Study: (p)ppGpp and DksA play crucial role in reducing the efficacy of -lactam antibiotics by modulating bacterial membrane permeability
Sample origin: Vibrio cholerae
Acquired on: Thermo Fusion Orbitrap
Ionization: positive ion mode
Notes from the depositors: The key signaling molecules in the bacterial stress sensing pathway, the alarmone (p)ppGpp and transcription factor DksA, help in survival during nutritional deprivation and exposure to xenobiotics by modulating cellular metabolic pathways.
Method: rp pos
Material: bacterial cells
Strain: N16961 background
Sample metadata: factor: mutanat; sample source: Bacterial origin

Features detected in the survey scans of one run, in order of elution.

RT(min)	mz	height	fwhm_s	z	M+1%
7.28	415.254	3.3e4	7	-	-
7.28	279.170	2.2e4	12	-	-
7.28	183.101	9.4e3	39	-	-
7.28	454.926	7.9e3	9	-	-
7.31	162.991	3.0e4	48	-	-
7.31	236.678	2.5e4	9	-	-
7.31	374.229	2.3e4	5	-	-
7.31	431.250	1.6e4	9	-	-
7.31	419.245	1.4e4	7	3	83
7.31	413.276	1.3e4	14	-	-
7.31	506.267	9.6e3	7	-	-
7.31	185.081	8.3e3	44	-	-
7.31	244.094	6.2e3	23	-	-
7.31	311.256	5.8e3	30	-	-
7.31	145.122	4.0e3	16	-	-
7.34	380.182	2.1e4	9	-	-
7.34	587.340	1.3e4	7	-	-
7.34	590.268	8.9e3	7	-	-
7.34	757.439	7.7e3	7	-	-
7.34	521.641	6.4e3	19	-	-
7.34	421.322	6.0e3	18	-	-
7.34	175.133	5.7e3	76	-	-
7.34	226.159	4.4e3	34	-	-
7.34	165.925	3.6e3	7	-	-
7.37	551.791	3.5e4	5	2	49
7.37	606.800	2.7e4	5	-	-
7.37	629.648	1.4e4	16	3	91
7.37	141.091	1.1e4	12	-	-
7.37	123.003	8.3e3	103	-	-
7.37	116.017	5.5e3	39	-	-
7.37	82.945	4.8e3	37	-	-
7.37	237.185	4.4e3	11	-	-
7.37	341.266	4.4e3	12	-	-
7.37	167.023	4.2e3	11	-	-
7.40	359.229	1.3e4	9	-	-
7.40	554.303	1.0e4	12	-	-
7.40	738.734	8.1e3	14	3	150
7.40	192.944	7.7e3	179	-	-
7.40	88.084	7.0e3	122	-	-
7.40	225.196	5.4e3	57	-	-
7.40	127.039	4.7e3	30	-	-
7.43	554.553	1.6e4	9	-	-
7.43	417.235	1.4e4	7	-	-
7.43	519.139	1.1e4	236	-	-
7.43	832.393	8.8e3	12	-	-
7.43	277.922	7.4e3	110	-	-
7.43	257.136	5.3e3	85	-	-
7.43	392.908	5.2e3	16	-	-
7.43	139.050	4.5e3	30	-	-
7.46	234.134	3.7e4	7	-	-
7.46	631.330	2.8e4	7	-	-
7.46	173.080	7.4e3	44	-	-
7.46	143.997	5.1e3	25	-	-
7.46	173.079	4.5e3	51	-	-
7.46	203.164	4.3e3	16	-	-
7.49	481.262	3.9e4	5	-	-
7.49	459.280	2.5e4	11	-	-
7.49	628.981	2.3e4	7	3	78
7.49	596.293	1.9e4	7	-	-
7.49	148.976	1.7e4	39	-	-
7.49	653.327	1.6e4	11	-	-
7.49	536.619	1.5e4	7	-	-
7.49	465.287	1.3e4	7	-	-
7.49	302.145	4.5e3	37	-	-
7.52	565.321	3.0e4	7	3	65
7.52	334.726	1.2e4	12	-	-
7.52	165.091	1.2e4	114	-	-
7.52	445.266	1.1e4	18	-	-
7.52	847.941	7.7e3	7	-	-
7.52	250.903	7.0e3	193	-	-
7.52	147.014	4.6e3	11	-	-
7.52	265.253	3.6e3	14	-	-
7.55	647.307	3.2e4	5	-	-
7.55	496.273	2.5e4	5	-	-
7.55	807.419	2.3e4	5	-	-
7.55	302.207	2.3e4	9	-	-
7.55	601.325	2.0e4	5	-	-
7.55	373.245	1.7e4	7	-	-
7.55	615.637	1.3e4	5	-	-
7.55	213.073	8.5e3	14	-	-
7.55	548.273	8.1e3	9	-	-
7.55	137.030	4.5e3	34	-	-
7.55	217.867	4.1e3	14	-	-
7.55	150.016	3.9e3	18	-	-
7.58	572.329	2.5e4	9	-	-
7.58	647.327	9.5e3	7	-	-
7.58	123.081	7.8e3	159	-	-
7.58	602.350	7.8e3	7	-	-
7.58	187.096	5.5e3	12	-	-
7.60	425.276	4.2e4	7	-	-
7.60	370.163	3.1e4	7	-	-
7.63	477.146	2.8e4	293	-	-
7.63	712.352	2.3e4	7	-	-
7.63	401.276	1.0e4	9	-	-
7.63	316.223	8.7e3	9	-	-
7.63	113.019	6.3e3	87	-	-
7.63	282.279	4.8e3	20	-	-
7.66	182.190	3.9e4	7	-	-
7.66	520.333	3.8e4	7	-	-
7.66	444.245	3.0e4	5	3	72
